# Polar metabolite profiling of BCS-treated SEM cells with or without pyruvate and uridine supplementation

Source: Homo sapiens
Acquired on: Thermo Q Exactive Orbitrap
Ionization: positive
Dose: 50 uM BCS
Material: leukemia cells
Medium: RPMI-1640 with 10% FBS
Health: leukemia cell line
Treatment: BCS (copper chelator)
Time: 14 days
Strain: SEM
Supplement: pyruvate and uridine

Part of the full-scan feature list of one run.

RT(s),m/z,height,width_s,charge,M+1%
442,378.137,3.7e6,12,1,18
442,245.065,1.2e6,18,1,13
442,130.159,1.0e6,10,1,12
444,116.066,1.3e6,15,-,-
444,384.151,6.0e5,12,1,14
445,263.075,3.9e6,19,1,12
449,414.004,8.9e6,6,-,-
449,418.959,5.5e6,15,-,-
449,337.030,2.2e6,6,1,16
449,247.092,2.0e6,6,-,-
449,185.092,1.8e6,6,-,-
449,249.107,1.7e6,6,-,-
449,231.097,1.4e6,6,-,-
449,124.100,1.2e6,6,-,-
449,132.102,1.2e6,6,-,-
449,165.087,1.2e6,6,-,-
449,445.976,1.1e6,9,-,-
449,148.060,1.1e6,6,-,-
449,166.071,8.8e5,8,-,-
449,233.076,8.4e5,6,-,-
449,319.019,6.9e5,6,-,-
451,217.081,6.9e5,14,-,-
452,165.054,3.6e6,12,1,10
452,136.075,3.5e6,12,1,8
452,130.067,1.9e6,8,-,-
452,123.044,1.0e6,11,1,8
452,454.175,9.2e5,9,1,11
454,192.108,2.7e7,12,-,-
454,182.081,1.4e7,12,1,10
454,174.084,6.2e6,12,-,-
454,145.099,5.2e6,12,-,-
454,191.105,1.8e6,12,-,-
454,156.074,1.2e6,12,-,-
454,127.076,1.2e6,12,-,-
454,114.091,9.3e5,121,-,-
456,170.092,2.6e6,17,1,8
456,256.092,1.1e6,15,1,10
463,130.159,9.6e5,93,-,-
466,162.112,5.3e6,6,-,-
475,146.117,2.9e6,14,1,6
484,175.107,2.7e6,12,1,7
487,166.053,6.8e6,11,1,6
487,104.070,1.6e6,59,-,-
487,172.067,1.5e6,11,-,-
487,203.066,1.1e6,15,1,7
487,198.089,8.1e5,11,1,6
495,247.057,9.6e6,10,1,7
495,174.039,6.3e6,7,-,-
495,269.039,3.0e6,10,1,7
495,74.096,2.8e6,57,-,-
495,232.081,2.4e6,21,1,10
495,438.098,1.2e6,9,1,13
495,215.055,7.5e5,19,1,9
495,205.068,6.1e5,13,-,-
496,319.004,2.3e6,12,1,10
498,323.011,5.1e6,12,1,6
498,116.070,4.6e6,6,-,-
498,414.004,1.3e6,6,-,-
498,247.092,1.1e6,6,-,-
498,166.071,1.0e6,9,-,-
498,192.108,9.2e5,6,-,-
498,249.107,9.1e5,6,-,-
498,233.076,7.1e5,19,-,-
498,182.081,6.0e5,6,-,-
499,344.992,9.0e5,10,-,-
499,202.034,8.5e5,9,-,-
499,148.060,8.3e5,13,-,-
499,448.048,7.7e5,10,-,-
499,285.046,7.3e5,13,-,-
499,499.055,6.8e5,12,-,-
501,192.050,4.1e7,13,1,7
501,174.039,1.1e7,7,1,7
501,210.060,3.7e6,9,1,8
501,337.030,3.5e6,12,1,15
501,713.060,3.2e6,13,1,8
501,711.063,2.6e6,13,1,7
501,338.049,2.3e6,13,-,-
501,190.034,1.9e6,13,1,6
501,340.045,1.9e6,13,-,-
501,214.032,1.8e6,16,1,7
501,225.071,1.8e6,13,1,6
501,208.045,1.5e6,12,1,6
501,717.055,1.4e6,13,1,5
501,209.076,1.4e6,13,1,7
501,709.066,1.4e6,13,1,8
501,336.052,1.3e6,12,-,-
501,446.052,1.1e6,13,-,-
501,444.054,1.0e6,13,-,-
501,319.018,1.0e6,10,1,14
501,338.340,9.6e5,12,1,24
501,146.045,9.2e5,10,-,-
501,179.040,9.0e5,13,-,-
501,177.043,8.9e5,15,-,-
501,191.066,8.0e5,18,-,-
501,342.042,7.9e5,15,-,-
502,212.095,1.6e7,18,1,7
502,232.042,5.9e6,10,1,6
502,156.029,1.1e6,10,-,-
502,239.139,6.8e5,24,1,12
502,257.076,6.0e5,15,1,13
504,230.027,1.6e6,35,1,8
507,258.109,6.4e5,11,1,9
511,178.071,9.3e5,11,1,6
511,247.139,6.5e5,14,1,11
513,141.999,7.7e5,14,-,-
515,165.087,1.9e6,21,-,-
516,203.066,7.2e5,11,1,9
519,120.065,1.0e7,11,1,4
519,125.076,5.9e6,8,-,-
519,102.055,1.9e6,11,1,3
519,74.060,1.1e6,11,1,3
519,107.065,8.1e5,8,-,-
521,78.067,7.0e5,11,-,-
524,90.055,8.4e5,4,-,-
525,156.076,9.1e6,22,-,-
527,132.065,7.3e7,15,1,6
527,86.060,1.7e6,18,1,5
528,90.055,6.7e6,6,-,-
528,355.066,1.1e6,15,1,12
528,94.062,1.0e6,6,-,-
531,132.076,2.0e7,10,1,5
531,189.196,1.4e6,29,1,11
531,280.091,7.1e5,9,-,-
533,441.161,3.3e7,10,1,21
533,126.022,1.8e6,4,-,-
533,74.096,1.4e6,43,-,-
534,104.107,8.4e6,18,1,6
534,133.069,2.8e6,6,-,-
534,129.066,1.0e6,12,-,-
534,249.107,7.1e5,21,-,-
536,258.109,9.9e7,10,1,9
536,165.088,1.8e7,24,-,-
536,90.055,1.4e7,9,1,3
536,232.042,2.6e6,7,1,7
536,118.079,1.9e6,22,-,-
536,164.084,9.1e5,19,-,-
536,230.026,8.1e5,7,-,-
537,333.085,3.7e7,35,1,12
537,336.089,6.5e6,37,1,8
537,94.062,3.4e6,10,-,-
537,130.050,3.2e6,4,-,-
537,148.060,2.9e6,7,-,-
537,666.128,1.6e6,10,1,26
538,177.039,3.0e7,6,-,-
538,337.030,4.7e6,18,1,13
538,319.019,1.6e6,16,1,14
538,773.068,6.5e5,10,1,24
540,126.022,3.1e7,13,1,2
540,192.050,6.5e6,13,1,7
540,174.039,3.5e6,15,1,6
540,210.060,1.3e6,16,1,9
540,323.093,8.5e5,15,-,-
540,501.065,8.1e5,10,1,18
540,333.568,6.1e5,6,-,-
541,251.036,2.4e6,12,1,4
543,95.012,4.2e6,9,1,5
544,177.039,4.1e7,15,1,7
544,141.018,1.0e7,18,1,6
544,129.018,5.6e6,10,1,5
544,199.021,5.2e6,31,1,7
544,194.066,4.2e6,19,1,6
544,378.081,3.9e6,31,-,-
544,131.053,3.5e6,6,-,-
544,360.059,3.1e6,29,-,-
544,368.080,2.7e6,15,1,15
544,373.035,1.1e6,19,1,15
544,394.076,9.2e5,21,1,18
544,159.028,7.9e5,19,-,-
544,113.023,6.8e5,19,-,-
544,178.071,6.8e5,12,-,-
544,148.003,6.4e5,18,-,-
546,110.027,4.9e6,9,1,3
546,85.028,6.9e5,19,-,-
547,170.057,3.2e7,12,1,5
547,348.068,1.5e7,10,1,10
547,101.071,1.6e6,6,-,-
547,255.016,1.2e6,25,-,-
547,377.085,9.6e5,31,-,-
547,72.080,6.2e5,13,-,-
549,361.055,1.2e7,31,1,14
549,237.005,1.2e6,26,-,-
549,486.070,1.1e6,19,1,14
550,84.044,1.1e7,7,-,-
550,147.070,1.3e6,10,-,-
550,136.061,7.7e5,19,-,-
550,379.085,6.6e5,31,-,-
553,130.050,2.9e8,12,1,5
553,171.076,4.8e6,13,1,7
555,147.076,2.4e8,12,1,6
555,101.071,3.8e6,10,1,4
555,148.073,1.8e6,10,-,-
555,332.560,1.3e6,9,2,34
555,284.028,1.2e6,19,-,-
555,131.047,9.8e5,10,-,-
555,123.055,7.7e5,13,-,-
555,134.064,7.0e5,4,-,-
555,85.047,6.5e5,10,-,-
556,664.112,8.4e6,10,1,25
556,130.054,1.8e6,10,-,-
556,116.034,1.6e6,4,-,-
